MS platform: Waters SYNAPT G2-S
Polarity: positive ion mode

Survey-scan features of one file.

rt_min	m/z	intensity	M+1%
10.87	696.649	1.8e3	44
10.87	655.474	1.4e3	35
10.87	621.451	9.9e2	-
10.87	703.453	8.5e2	-
10.87	700.571	5.0e2	-
10.87	687.481	4.8e2	-
10.87	857.683	4.7e2	-
10.87	672.448	4.4e2	-
10.87	816.656	3.5e2	-
10.87	740.637	3.2e2	-
10.87	283.175	3.1e2	-
10.89	822.753	8.1e2	-
10.89	920.741	5.0e2	-
10.89	825.771	5.0e2	-
10.89	522.473	4.8e2	-
10.89	605.473	4.3e2	-
10.89	606.467	3.6e2	-
10.89	600.420	3.6e2	-
10.89	858.717	3.6e2	72
10.89	853.721	3.4e2	-
10.89	600.518	3.4e2	58
10.89	719.533	3.3e2	-
10.89	788.587	3.2e2	-
10.89	903.725	3.0e2	-
10.90	431.349	5.7e2	-
10.90	921.736	5.6e2	-
10.90	801.634	5.1e2	-
10.90	537.487	4.7e2	-
10.90	301.075	4.4e2	-
10.90	848.776	4.2e2	-
10.90	776.621	3.8e2	-
10.90	815.667	3.1e2	-
10.92	840.641	1.6e3	-
10.92	869.698	6.6e2	66
10.92	841.657	6.0e2	-
10.92	830.669	4.3e2	-
10.92	672.535	3.3e2	-
10.92	790.590	3.2e2	-
10.92	744.552	3.2e2	-
10.92	788.572	3.1e2	-
